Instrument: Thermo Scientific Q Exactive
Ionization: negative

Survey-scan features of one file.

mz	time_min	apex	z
311.295	2.73	7.0e5	-
96.960	2.73	5.5e5	-
510.253	2.73	5.2e5	-
250.019	2.73	5.1e5	-
305.096	2.73	4.2e5	-
283.107	2.73	3.3e5	-
410.222	2.73	3.2e5	-
398.190	2.73	2.9e5	-
568.329	2.73	1.6e5	-
325.184	2.73	1.1e5	-
400.305	2.74	6.1e5	-
608.283	2.74	4.9e5	-
329.096	2.74	4.8e5	2
542.242	2.74	3.7e5	-
431.338	2.74	3.7e5	-
584.284	2.74	2.4e5	-
305.023	2.74	2.2e5	-
258.991	2.74	2.2e5	-
297.170	2.74	2.1e5	-
327.959	2.74	1.1e5	-
336.661	2.74	3.9e5	-
475.769	2.74	3.2e5	-
178.014	2.74	2.7e5	-
279.029	2.74	2.2e5	-
414.295	2.74	2.0e5	-
297.620	2.75	4.9e5	-
208.043	2.75	4.6e5	-
107.050	2.75	4.0e5	-
453.176	2.75	3.4e5	-
481.256	2.75	3.1e5	-
537.342	2.75	2.9e5	-
164.035	2.75	2.6e5	-
120.016	2.75	2.4e5	-
181.017	2.75	1.5e5	-
237.149	2.75	1.2e5	-
499.293	2.75	8.4e5	-
96.960	2.75	7.1e5	-
225.025	2.75	6.7e5	-
255.365	2.75	6.1e5	-
556.331	2.75	4.7e5	-
441.230	2.75	3.8e5	-
722.597	2.75	3.3e5	-
652.293	2.75	3.2e5	1
621.400	2.75	3.1e5	-
599.245	2.75	2.9e5	-
459.332	2.75	2.6e5	-
95.980	2.75	2.6e5	-
610.300	2.75	1.3e5	-
405.208	2.75	1.3e5	-
349.086	2.76	8.1e5	-
401.291	2.76	7.0e5	1
594.240	2.76	5.7e5	-
461.290	2.76	5.4e5	-
473.383	2.76	4.1e5	-
299.119	2.76	3.7e5	-
71.013	2.76	3.6e5	-
363.165	2.76	3.0e5	-
497.348	2.76	2.7e5	-
375.216	2.76	2.6e5	-
262.002	2.76	1.2e5	-
413.290	2.76	8.8e5	-
613.540	2.76	8.2e5	1
116.928	2.76	7.7e5	-
373.258	2.76	7.0e5	-
112.955	2.76	6.6e5	-
153.981	2.76	5.8e5	-
267.090	2.76	5.5e5	-
93.034	2.76	5.2e5	-
769.501	2.76	4.9e5	1
100.737	2.76	3.8e5	-
123.045	2.76	3.3e5	-
561.309	2.76	3.0e5	-
264.008	2.76	2.8e5	-
263.121	2.76	2.6e5	-
279.159	2.76	2.6e5	-
122.037	2.76	1.4e5	-
358.304	2.77	6.1e5	-
423.686	2.77	4.0e5	-
124.991	2.77	3.4e5	-
167.035	2.77	3.2e5	-
504.209	2.77	2.7e5	-
190.014	2.77	2.5e5	-
309.134	2.77	1.2e5	-
130.944	2.77	4.8e5	-
616.223	2.77	4.7e5	-
585.509	2.77	3.7e5	-
238.018	2.77	2.8e5	-
180.033	2.77	2.5e5	-
530.278	2.78	6.8e5	-
154.014	2.78	4.8e5	-
351.218	2.78	4.3e5	-
865.501	2.78	3.8e5	-
509.122	2.78	3.6e5	-
353.232	2.78	2.1e5	-
356.157	2.78	2.0e5	-
372.275	2.78	8.2e5	1
694.566	2.78	5.7e5	-
344.157	2.78	3.3e5	-
358.209	2.78	3.0e5	-
335.222	2.78	2.9e5	-
